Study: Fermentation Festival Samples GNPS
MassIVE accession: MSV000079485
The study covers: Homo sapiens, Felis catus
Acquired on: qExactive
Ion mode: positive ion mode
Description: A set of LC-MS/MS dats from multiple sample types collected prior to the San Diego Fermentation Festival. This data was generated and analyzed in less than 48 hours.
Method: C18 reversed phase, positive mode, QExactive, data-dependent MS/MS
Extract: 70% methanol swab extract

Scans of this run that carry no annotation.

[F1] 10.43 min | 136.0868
- mz[107.0604]=2.1
- mz[108.0558]=1.1
- mz[109.0762]=30.0
- mz[119.0604]=7.6
- mz[136.0867]=100.0

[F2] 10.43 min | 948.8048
- mz[197.0112]=19.5
- mz[213.0061]=34.1
- mz[214.9853]=32.5
- mz[229.0011]=100.0
- mz[247.0113]=26.3
- mz[254.9624]=24.9
- mz[254.9986]=19.7
- mz[325.0762]=26.1
- mz[601.4850]=71.1
- mz[769.6721]=73.4

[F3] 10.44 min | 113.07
- mz[113.0597]=9.3
- mz[113.0712]=66.1
- mz[113.0837]=11.1
- mz[113.0904]=85.7
- mz[113.1074]=100.0

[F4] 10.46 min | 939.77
- mz[319.2218]=3.6
- mz[321.2386]=14.5
- mz[601.5214]=2.5
- mz[641.5093]=69.7
- mz[657.5041]=38.9
- mz[939.7578]=100.0

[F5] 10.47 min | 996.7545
- mz[147.1195]=49.7
- mz[209.0479]=40.8
- mz[229.0010]=100.0
- mz[281.1051]=40.7
- mz[293.1411]=44.2
- mz[325.0764]=56.6
- mz[339.0923]=32.9
- mz[409.1706]=38.1
- mz[433.2982]=58.1
- mz[601.4844]=75.5

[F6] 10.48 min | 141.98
- mz[100.0508]=100.0
- mz[100.0873]=14.1
- mz[100.9571]=8.0
- mz[113.9636]=19.2
- mz[118.9674]=64.1
- mz[125.1071]=10.2
- mz[131.9742]=5.0

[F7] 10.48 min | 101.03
- mz[101.0349]=60.3
- mz[101.0713]=100.0
- mz[101.0792]=17.6
- mz[101.1077]=31.2

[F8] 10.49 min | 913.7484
- mz[240.9828]=30.3
- mz[254.9627]=48.4
- mz[254.9990]=30.6
- mz[256.9781]=19.2
- mz[268.9775]=19.6
- mz[270.9933]=14.1
- mz[325.0769]=24.0
- mz[615.4943]=53.0
- mz[657.5051]=30.7
- mz[913.7433]=100.0

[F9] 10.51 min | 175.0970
- mz[102.0453]=3.0
- mz[107.0606]=7.4
- mz[119.0859]=3.1
- mz[130.0324]=6.6
- mz[131.0852]=5.7
- mz[134.0712]=20.8
- mz[135.0789]=15.8
- mz[148.0866]=23.0
- mz[158.0710]=12.8
- mz[175.0978]=100.0

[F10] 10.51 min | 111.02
- mz[110.0714]=5.0
- mz[111.0440]=1.1
- mz[111.0554]=1.4
- mz[111.0678]=2.2
- mz[111.0918]=100.0

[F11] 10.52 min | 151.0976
- mz[107.0859]=3.0
- mz[109.0763]=6.4
- mz[110.0715]=42.6
- mz[111.0793]=66.4
- mz[124.0869]=12.9
- mz[134.0712]=10.7
- mz[151.0976]=100.0

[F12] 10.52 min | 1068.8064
- mz[147.1198]=40.0
- mz[229.0011]=96.6
- mz[267.0891]=37.9
- mz[281.1051]=40.1
- mz[283.0843]=40.4
- mz[325.0764]=70.3
- mz[339.0931]=47.7
- mz[409.1681]=43.1
- mz[433.2983]=79.6
- mz[601.4835]=100.0

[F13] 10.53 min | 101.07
- mz[101.0348]=62.9
- mz[101.0713]=100.0
- mz[101.0792]=16.6
- mz[101.1077]=30.0

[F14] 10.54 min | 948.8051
- mz[213.0061]=31.2
- mz[214.9855]=30.9
- mz[229.0010]=100.0
- mz[247.0116]=26.9
- mz[254.9622]=25.9
- mz[267.0896]=18.4
- mz[281.1044]=20.9
- mz[325.0765]=25.6
- mz[601.4854]=66.1
- mz[769.6725]=68.8

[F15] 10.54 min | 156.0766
- mz[110.0715]=100.0
- mz[114.0660]=15.9
- mz[139.0738]=26.1
- mz[156.0802]=11.1

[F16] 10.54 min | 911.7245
- mz[106.9028]=3.1
- mz[109.8649]=2.4
- mz[273.3437]=2.7
- mz[284.9008]=2.6
- mz[319.2232]=25.4
- mz[613.4792]=27.1
- mz[615.4980]=23.5
- mz[655.4891]=36.5
- mz[899.9549]=3.9
- mz[911.7263]=100.0

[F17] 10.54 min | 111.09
- mz[110.0715]=4.4
- mz[111.0560]=0.6
- mz[111.0675]=1.9
- mz[111.0918]=100.0

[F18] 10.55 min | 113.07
- mz[113.0712]=71.3
- mz[113.0902]=93.1
- mz[113.1074]=100.0

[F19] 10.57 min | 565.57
- mz[281.2943]=19.4
- mz[282.2785]=98.3
- mz[299.3035]=10.2
- mz[309.3255]=25.1
- mz[310.3096]=100.0
- mz[327.3366]=9.9

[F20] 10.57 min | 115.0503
- mz[115.0502]=60.6
- mz[115.0756]=19.5
- mz[115.0869]=34.4
- mz[115.0950]=100.0
- mz[115.1231]=21.2
- mz[115.1304]=3.4

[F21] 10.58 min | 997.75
- mz[147.1198]=59.7
- mz[209.0471]=41.7
- mz[229.0010]=100.0
- mz[293.1405]=44.6
- mz[325.0760]=56.8
- mz[409.1723]=35.0
- mz[433.2964]=46.5
- mz[434.2993]=43.4
- mz[601.4822]=38.6
- mz[602.4876]=65.8

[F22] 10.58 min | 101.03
- mz[101.0348]=70.9
- mz[101.0712]=100.0
- mz[101.0792]=15.2
- mz[101.1076]=24.1

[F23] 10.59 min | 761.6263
- mz[183.0990]=13.8
- mz[284.2935]=5.4
- mz[431.3826]=3.5
- mz[455.3720]=11.9
- mz[477.3545]=42.7
- mz[483.4017]=5.4
- mz[505.3865]=26.7
- mz[579.5350]=23.9
- mz[601.5168]=11.5
- mz[761.6220]=100.0

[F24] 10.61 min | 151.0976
- mz[107.0605]=2.2
- mz[107.0858]=5.3
- mz[109.0648]=2.1
- mz[109.0761]=7.8
- mz[110.0714]=43.2
- mz[111.0793]=68.0
- mz[124.0870]=11.2
- mz[134.0710]=9.3
- mz[151.0976]=100.0

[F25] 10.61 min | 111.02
- mz[110.0716]=4.5
- mz[111.0555]=1.6
- mz[111.0676]=2.6
- mz[111.0919]=100.0

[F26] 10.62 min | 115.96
- mz[115.9645]=11.5
- mz[116.0704]=3.7
- mz[116.1075]=29.2
- mz[116.1434]=100.0

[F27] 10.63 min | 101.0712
- mz[101.0349]=58.7
- mz[101.0713]=100.0
- mz[101.0792]=15.7
- mz[101.1076]=27.0

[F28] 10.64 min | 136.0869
- mz[107.0605]=3.7
- mz[109.0110]=3.6
- mz[109.0762]=33.9
- mz[119.0603]=6.8
- mz[121.0633]=1.3
- mz[136.0867]=100.0

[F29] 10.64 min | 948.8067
- mz[197.0112]=18.3
- mz[213.0059]=28.4
- mz[214.9853]=30.2
- mz[229.0011]=100.0
- mz[247.0115]=20.6
- mz[254.9986]=19.6
- mz[281.1044]=20.4
- mz[325.0766]=22.7
- mz[601.4849]=65.9
- mz[769.6727]=71.9

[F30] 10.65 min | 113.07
- mz[113.0595]=11.0
- mz[113.0712]=78.7
- mz[113.0838]=17.0
- mz[113.0904]=93.6
- mz[113.1074]=100.0

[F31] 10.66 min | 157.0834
- mz[111.0745]=3.6
- mz[115.9642]=100.0
- mz[133.9749]=16.1
- mz[139.1112]=8.4
- mz[157.0837]=52.2

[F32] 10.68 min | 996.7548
- mz[147.1198]=47.6
- mz[229.0010]=100.0
- mz[281.1051]=28.7
- mz[293.1420]=28.2
- mz[325.0767]=33.8
- mz[326.0776]=32.8
- mz[433.2968]=44.4
- mz[434.2986]=35.2
- mz[601.4870]=38.5
- mz[602.4882]=52.4

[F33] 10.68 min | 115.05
- mz[115.0502]=64.6
- mz[115.0755]=17.4
- mz[115.0870]=30.0
- mz[115.0949]=100.0
- mz[115.1229]=17.0

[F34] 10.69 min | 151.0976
- mz[107.0859]=4.7
- mz[109.0762]=8.1
- mz[110.0715]=45.5
- mz[111.0793]=74.6
- mz[124.0869]=14.3
- mz[133.1009]=2.5
- mz[134.0712]=10.9
- mz[151.0976]=100.0

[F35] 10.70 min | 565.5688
- mz[281.2940]=22.1
- mz[282.2786]=100.0
- mz[299.3056]=9.2
- mz[309.3259]=20.7
- mz[310.3097]=95.9
- mz[327.3359]=10.0

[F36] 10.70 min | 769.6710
- mz[197.0108]=18.2
- mz[198.9905]=13.2
- mz[213.0060]=36.4
- mz[214.9854]=42.7
- mz[229.0009]=100.0
- mz[230.9810]=6.2
- mz[232.9959]=17.4
- mz[247.0113]=24.5
- mz[248.9902]=7.0
- mz[769.6674]=13.9

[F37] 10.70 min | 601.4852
- mz[197.0113]=17.8
- mz[213.0063]=32.3
- mz[214.9855]=43.9
- mz[229.0011]=100.0
- mz[232.9959]=14.8
- mz[247.0119]=21.1
- mz[267.0888]=15.1
- mz[281.1051]=12.0
- mz[283.0846]=13.0
- mz[601.4858]=9.1

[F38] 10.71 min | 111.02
- mz[110.0715]=5.1
- mz[111.0557]=1.4
- mz[111.0677]=3.2
- mz[111.0919]=100.0

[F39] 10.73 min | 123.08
- mz[112.9706]=3.4
- mz[123.0794]=100.0

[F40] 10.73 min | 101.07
- mz[101.0349]=62.1
- mz[101.0713]=100.0
- mz[101.0791]=15.4
- mz[101.1076]=25.1

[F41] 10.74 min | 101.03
- mz[101.0349]=59.6
- mz[101.0713]=100.0
- mz[101.0792]=16.2
- mz[101.1077]=26.0

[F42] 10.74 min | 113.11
- mz[113.0596]=10.1
- mz[113.0711]=79.1
- mz[113.0838]=12.2
- mz[113.0903]=79.9
- mz[113.1074]=100.0

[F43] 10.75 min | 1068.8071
- mz[147.1198]=51.8
- mz[229.0011]=100.0
- mz[254.9988]=37.6
- mz[267.0881]=28.2
- mz[281.1057]=44.2
- mz[325.0760]=51.2
- mz[339.0890]=38.2
- mz[409.1690]=35.7
- mz[433.2975]=97.2
- mz[601.4845]=92.4

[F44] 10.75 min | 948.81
- mz[213.0063]=29.4
- mz[214.9855]=27.0
- mz[229.0010]=100.0
- mz[247.0116]=27.7
- mz[254.9623]=24.7
- mz[254.9986]=17.9
- mz[281.1050]=20.7
- mz[325.0765]=25.1
- mz[601.4854]=69.1
- mz[769.6722]=63.4

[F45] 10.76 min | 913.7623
- mz[240.9829]=55.0
- mz[254.9624]=100.0
- mz[254.9987]=61.8
- mz[256.9781]=37.4
- mz[268.9779]=43.0
- mz[270.9933]=28.6
- mz[272.9724]=17.4
- mz[274.9877]=22.2
- mz[325.0772]=47.5
- mz[339.0924]=25.1

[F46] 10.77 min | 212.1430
- mz[119.0598]=4.6
- mz[120.0809]=18.4
- mz[181.1008]=27.3
- mz[197.1318]=6.2
- mz[212.1431]=100.0

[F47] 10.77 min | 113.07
- mz[113.0597]=16.1
- mz[113.0712]=91.5
- mz[113.0839]=14.1
- mz[113.0904]=96.9
- mz[113.1074]=100.0

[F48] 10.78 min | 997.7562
- mz[147.1197]=56.8
- mz[209.0482]=29.9
- mz[229.0008]=100.0
- mz[281.1049]=41.2
- mz[293.1397]=35.2
- mz[325.0766]=43.0
- mz[409.1682]=29.2
- mz[433.2980]=48.0
- mz[601.4850]=38.5
- mz[602.4861]=67.2

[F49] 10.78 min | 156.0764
- mz[110.0715]=100.0
- mz[114.0663]=9.2
- mz[139.0738]=16.8

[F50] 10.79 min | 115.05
- mz[102.9550]=5.6
- mz[115.0502]=100.0

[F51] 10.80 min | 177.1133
- mz[110.0715]=4.3
- mz[120.0555]=4.7
- mz[136.0871]=3.8
- mz[137.0820]=100.0
- mz[138.1023]=8.9
- mz[155.9745]=3.9
- mz[162.1021]=5.3

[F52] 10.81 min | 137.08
- mz[109.0651]=3.0
- mz[109.1018]=1.9
- mz[110.0717]=20.9
- mz[120.0552]=2.6
- mz[137.0819]=100.0

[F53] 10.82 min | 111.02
- mz[110.0715]=4.3
- mz[111.0444]=0.8
- mz[111.0563]=1.5
- mz[111.0676]=2.8
- mz[111.0918]=100.0

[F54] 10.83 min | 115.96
- mz[109.1499]=100.0

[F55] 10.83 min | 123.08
- mz[112.9728]=3.8
- mz[123.0792]=100.0

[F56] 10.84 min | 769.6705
- mz[197.0108]=15.2
- mz[198.9910]=8.5
- mz[213.0056]=25.9
- mz[214.9850]=41.3
- mz[229.0011]=100.0
- mz[230.9801]=9.9
- mz[232.9960]=18.9
- mz[247.0118]=24.3
- mz[248.9914]=4.2
- mz[769.6675]=9.7

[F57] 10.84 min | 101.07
- mz[101.0349]=66.1
- mz[101.0713]=100.0
- mz[101.0793]=16.5
- mz[101.1076]=27.4

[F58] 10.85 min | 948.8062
- mz[213.0060]=29.4
- mz[214.9853]=29.3
- mz[229.0010]=100.0
- mz[247.0116]=20.7
- mz[254.9623]=24.0
- mz[254.9986]=19.9
- mz[281.1053]=19.6
- mz[325.0765]=19.3
- mz[601.4852]=67.2
- mz[769.6721]=72.8

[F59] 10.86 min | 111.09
- mz[110.0714]=4.4
- mz[111.0555]=1.5
- mz[111.0675]=2.1
- mz[111.0919]=100.0

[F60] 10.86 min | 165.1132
- mz[107.0603]=8.6
- mz[111.0918]=11.5
- mz[122.0714]=18.0
- mz[123.0665]=11.6
- mz[123.0917]=10.8
- mz[124.0869]=52.2
- mz[125.0948]=12.5
- mz[138.1025]=9.0
- mz[148.0867]=34.6
- mz[165.1134]=100.0
